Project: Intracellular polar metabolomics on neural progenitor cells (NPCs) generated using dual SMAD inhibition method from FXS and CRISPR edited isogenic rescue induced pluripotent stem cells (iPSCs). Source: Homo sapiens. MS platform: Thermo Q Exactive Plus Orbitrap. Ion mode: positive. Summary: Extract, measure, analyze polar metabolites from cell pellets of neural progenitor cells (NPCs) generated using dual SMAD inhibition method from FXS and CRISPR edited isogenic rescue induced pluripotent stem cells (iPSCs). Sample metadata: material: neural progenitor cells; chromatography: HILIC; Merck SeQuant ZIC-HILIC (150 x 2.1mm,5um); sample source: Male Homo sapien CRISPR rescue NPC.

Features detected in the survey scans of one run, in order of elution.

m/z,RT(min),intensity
206.129,1.32,4.2e4
393.297,1.32,3.8e4
337.296,1.35,7.8e4
178.086,1.35,5.4e4
409.183,1.35,5.3e4
239.223,1.35,5.2e4
184.144,1.35,4.8e4
203.103,1.35,4.1e4
87.044,1.35,3.6e4
206.092,1.37,6.9e4
207.157,1.37,5.8e4
234.185,1.37,5.7e4
174.077,1.37,5.7e4
245.113,1.37,5.1e4
201.160,1.37,4.9e4
268.089,1.37,4.6e4
388.342,1.40,5.0e4
113.091,1.40,4.7e4
321.131,1.40,4.2e4
91.055,1.42,3.0e5
150.055,1.42,4.9e4
112.040,1.44,1.7e5
238.199,1.47,1.4e5
203.081,1.47,5.2e4
217.097,1.47,3.9e4
126.103,1.49,3.9e5
479.191,1.49,5.5e4
222.149,1.49,5.4e4
198.112,1.49,4.9e4
164.067,1.49,4.7e4
206.154,1.52,3.8e5
130.123,1.52,2.7e5
178.129,1.52,8.5e4
147.092,1.52,6.4e4
206.081,1.52,5.6e4
164.071,1.52,5.2e4
196.133,1.52,5.2e4
132.056,1.52,4.9e4
208.097,1.52,4.6e4
178.133,1.54,1.0e5
208.022,1.54,8.0e4
104.037,1.54,5.2e4
156.065,1.54,4.8e4
156.991,1.54,4.2e4
239.248,1.54,4.1e4
161.128,1.54,4.1e4
146.137,1.54,3.8e4
82.066,1.56,5.1e4
210.196,1.59,7.3e4
207.088,1.59,5.5e4
100.040,1.59,4.6e4
237.123,1.59,4.5e4
194.067,1.59,3.9e4
136.067,1.61,6.7e4
196.080,1.61,6.4e4
240.109,1.61,6.0e4
157.045,1.61,5.6e4
150.091,1.61,4.9e4
178.116,1.64,8.2e4
235.080,1.64,6.5e4
207.113,1.64,6.5e4
154.072,1.64,6.3e4
71.061,1.64,6.0e4
85.040,1.64,5.6e4
142.106,1.64,5.6e4
181.108,1.64,5.3e4
177.139,1.64,4.7e4
339.311,1.66,1.2e5
118.082,1.66,1.2e5
103.087,1.66,6.7e4
200.058,1.66,5.8e4
339.373,1.66,5.6e4
241.118,1.66,4.8e4
156.138,1.66,3.7e4
225.131,1.68,1.0e5
208.022,1.68,9.0e4
136.056,1.68,8.1e4
182.190,1.68,6.7e4
122.077,1.68,6.2e4
75.056,1.68,5.9e4
223.165,1.68,4.9e4
117.066,1.68,4.1e4
199.217,1.71,1.4e5
151.098,1.71,1.3e5
211.180,1.71,1.2e5
196.108,1.71,6.5e4
182.165,1.71,6.3e4
365.157,1.71,5.2e4
196.097,1.71,5.1e4
178.132,1.73,9.1e4
122.086,1.73,7.1e4
409.183,1.73,5.3e4
361.273,1.76,1.2e5
532.355,1.78,3.4e5
363.289,1.78,1.9e5
222.116,1.78,1.8e5
337.273,1.78,1.6e5
760.512,1.80,4.2e5
887.563,1.80,3.7e5
810.527,1.80,3.4e5
603.534,1.80,2.8e5
708.511,1.80,2.7e5
487.297,1.80,2.0e5
885.547,1.80,1.7e5
575.503,1.80,1.6e5
601.519,1.80,1.6e5
599.503,1.80,1.3e5
836.542,1.80,1.2e5
674.473,1.83,3.8e5
740.522,1.83,3.8e5
796.583,1.83,3.4e5
778.573,1.83,3.2e5
804.576,1.83,2.8e5
654.332,1.83,2.8e5
84.507,1.83,2.6e5
780.588,1.83,2.6e5
473.398,1.83,2.5e5
344.261,1.83,2.4e5
786.526,1.83,2.4e5
801.551,1.83,2.4e5
87.511,1.83,2.2e5
869.605,1.83,1.6e5
892.120,1.83,1.5e5
798.537,1.83,1.4e5
605.549,1.83,8.4e4
826.588,1.85,4.7e5
742.537,1.85,4.7e5
429.372,1.85,4.3e5
832.583,1.85,4.0e5
747.850,1.85,3.9e5
754.573,1.85,3.3e5
860.615,1.85,2.5e5
935.644,1.85,2.2e5
659.798,1.85,2.1e5
862.629,1.85,1.8e5
791.875,1.85,1.4e5
637.305,1.85,1.3e5
958.160,1.85,1.2e5
690.507,1.85,1.1e5
822.636,1.85,8.5e4
794.605,1.88,3.3e5
87.176,1.88,3.3e5
762.859,1.88,3.1e5
796.619,1.88,2.9e5
768.589,1.88,2.8e5
369.351,1.88,2.2e5
770.603,1.88,2.2e5
86.952,1.88,1.9e5
90.066,1.88,1.9e5
777.200,1.88,1.8e5
89.842,1.88,1.8e5
772.618,1.88,1.6e5
87.287,1.88,1.4e5
914.132,1.88,1.3e5
90.290,1.88,1.0e5
702.543,1.88,1.0e5
89.954,1.88,9.1e4
754.536,1.90,4.6e5
81.506,1.90,4.4e5
744.589,1.90,4.2e5
300.198,1.90,3.9e5
84.396,1.90,3.8e5
125.000,1.90,3.0e5
81.393,1.90,2.3e5
84.284,1.90,2.2e5
466.175,1.90,2.0e5
84.732,1.90,1.7e5
256.850,1.90,1.5e5
84.061,1.90,1.3e5
190.144,1.90,1.3e5
87.623,1.90,9.3e4
81.618,1.92,3.7e5
293.190,1.92,3.6e5
728.521,1.92,3.2e5
378.212,1.92,2.5e5
81.170,1.92,1.8e5
78.504,1.92,1.8e5
383.278,1.92,1.7e5
371.198,1.92,1.3e5
718.573,1.95,3.7e5
488.358,1.95,3.6e5
421.317,1.95,3.4e5
237.112,1.95,3.3e5
330.227,1.95,2.6e5
776.580,1.95,2.2e5
98.984,1.95,2.1e5
81.730,1.95,1.6e5
362.217,1.95,1.6e5
449.348,1.95,1.4e5
352.305,1.95,1.3e5
678.506,1.97,2.7e5
119.086,1.97,2.4e5
291.253,1.97,2.3e5
460.269,1.97,2.2e5
318.191,1.97,2.1e5
249.112,1.97,1.9e5
267.195,1.97,1.9e5
101.060,1.97,1.7e5
798.635,1.97,1.3e5
359.164,1.97,1.3e5
281.102,1.99,4.3e5
111.081,1.99,3.4e5
109.101,1.99,3.0e5
95.086,1.99,2.9e5
113.060,1.99,2.6e5
334.186,1.99,2.5e5
147.065,1.99,2.1e5
99.044,1.99,1.7e5
137.096,1.99,1.7e5
402.248,1.99,1.6e5
747.571,1.99,1.6e5
107.086,1.99,1.2e5
141.091,1.99,1.1e5
209.060,2.02,4.5e5
369.169,2.02,4.2e5
195.138,2.02,2.6e5
121.101,2.02,2.5e5
265.107,2.02,2.4e5
123.117,2.02,1.9e5
420.201,2.02,1.9e5
227.128,2.02,1.8e5
255.159,2.04,4.6e5
228.196,2.04,4.1e5
403.175,2.04,3.7e5
448.232,2.04,3.6e5
401.159,2.04,3.3e5
298.186,2.04,3.3e5
211.133,2.04,2.0e5
272.185,2.04,2.0e5
181.122,2.04,1.4e5
597.364,2.07,4.7e5
528.308,2.07,3.2e5
115.076,2.07,2.2e5
269.138,2.07,2.0e5
125.096,2.07,1.8e5
165.091,2.07,1.7e5
720.589,2.09,4.7e5
241.164,2.09,4.7e5
89.060,2.09,4.7e5
205.154,2.09,4.1e5
177.112,2.09,4.0e5
619.377,2.09,3.7e5
78.174,2.09,1.7e5
161.128,2.11,3.5e5
79.658,2.11,3.1e5
916.567,2.14,4.6e5
602.375,2.14,2.9e5
161.096,2.14,1.9e5
707.919,2.16,4.3e5
357.235,2.16,3.7e5
889.438,2.16,3.5e5
79.715,2.16,3.4e5
81.825,2.16,3.3e5
86.717,2.16,3.1e5
581.021,2.16,3.0e5
761.391,2.16,3.0e5
814.686,2.16,3.0e5
674.748,2.18,4.1e5
751.947,2.18,4.0e5
872.030,2.18,3.7e5
89.443,2.18,3.5e5
936.563,2.18,3.3e5
707.925,2.18,3.2e5
478.785,2.18,2.9e5
77.269,2.21,4.6e5
566.010,2.21,4.0e5
726.899,2.21,3.8e5
494.324,2.21,3.1e5
177.127,2.21,2.8e5
460.293,2.21,2.7e5
696.928,2.21,2.4e5
76.934,2.21,2.1e5
849.446,2.21,1.5e5
74.711,2.23,4.7e5
89.387,2.23,4.0e5
82.161,2.23,3.5e5
669.308,2.23,3.3e5
673.340,2.23,2.8e5
696.898,2.23,2.7e5
740.954,2.23,2.5e5
91.833,2.23,2.4e5
814.951,2.23,2.1e5
91.888,2.23,1.8e5
74.823,2.26,4.0e5
558.348,2.26,3.6e5
72.377,2.26,3.3e5
84.607,2.26,3.0e5
894.042,2.26,2.7e5
674.885,2.26,2.2e5
452.277,2.28,4.0e5
528.998,2.28,4.0e5
798.155,2.28,3.8e5
611.353,2.28,3.0e5
244.190,2.28,2.9e5
516.301,2.30,4.6e5
469.293,2.30,4.4e5
748.911,2.30,4.0e5
770.924,2.30,3.9e5
509.803,2.30,3.8e5
717.369,2.30,3.8e5
661.361,2.30,2.4e5
796.479,2.30,2.4e5
629.314,2.30,2.4e5
752.785,2.30,2.1e5
805.418,2.30,2.1e5
679.073,2.30,1.9e5
739.788,2.33,3.2e5
695.092,2.33,2.9e5
767.126,2.33,2.6e5
580.688,2.33,2.4e5
91.029,2.33,2.2e5
630.859,2.33,2.1e5
812.494,2.33,2.1e5
541.262,2.33,2.1e5
472.275,2.33,1.5e5
845.413,2.35,4.5e5
704.885,2.35,4.2e5
753.793,2.35,4.1e5
682.873,2.35,3.4e5
430.264,2.35,3.4e5
638.847,2.35,3.3e5
727.400,2.35,3.0e5
769.139,2.35,2.9e5
738.110,2.35,2.9e5
724.443,2.35,2.7e5
792.938,2.35,2.7e5
585.288,2.35,2.6e5
680.419,2.35,2.5e5
694.083,2.35,2.3e5
433.283,2.35,2.2e5
933.465,2.35,2.0e5
657.385,2.35,1.7e5
581.256,2.35,1.6e5
783.144,2.38,4.5e5
797.819,2.38,3.7e5
709.768,2.38,3.0e5
781.801,2.38,2.8e5
723.100,2.38,2.7e5
725.112,2.38,2.2e5
221.170,2.38,2.1e5
695.761,2.38,2.0e5
796.810,2.38,1.6e5
657.234,2.42,3.3e5
660.859,2.42,3.3e5
534.312,2.42,3.2e5
504.301,2.42,2.2e5
578.338,2.42,2.1e5
196.097,2.42,1.5e5
490.285,2.45,4.2e5
416.248,2.45,4.2e5
446.259,2.45,3.3e5
204.138,2.45,1.5e5
693.337,2.45,1.4e5
342.212,2.47,3.1e5
402.233,2.47,2.2e5
217.999,2.49,3.7e5
460.275,2.49,3.5e5
327.201,2.49,2.7e5
174.149,2.49,1.7e5
371.227,2.49,1.3e5
798.539,2.49,1.2e5
363.141,2.49,1.2e5
278.247,2.49,7.8e4
219.996,2.52,2.2e5
437.178,2.52,2.0e5
328.196,2.54,4.3e5
212.118,2.54,2.5e5
386.238,2.54,2.2e5
521.512,2.54,2.1e5
211.180,2.54,1.1e5
548.540,2.54,1.1e5
497.235,2.57,3.3e5
393.152,2.57,2.0e5
118.065,2.57,1.5e5
333.168,2.57,9.6e4
454.212,2.57,9.0e4
481.204,2.59,1.4e5
140.070,2.59,1.1e5
428.249,2.61,6.8e4
181.026,2.64,4.4e5
192.138,2.64,2.7e5
242.284,2.64,8.4e4
118.090,2.66,8.5e4
172.097,2.68,1.4e5
138.091,2.71,2.2e5
393.209,2.71,8.6e4
122.086,2.71,8.1e4
366.160,2.76,1.1e5
453.209,2.78,4.2e5
332.331,2.78,1.8e5
168.123,2.80,8.3e4
163.112,2.80,5.1e4
467.188,2.83,8.5e4
164.067,2.83,6.3e4
178.114,2.85,1.6e5
119.060,2.85,7.1e4
284.331,2.85,6.0e4
261.130,2.90,3.3e5
305.157,2.90,3.3e5
232.040,2.90,2.3e5
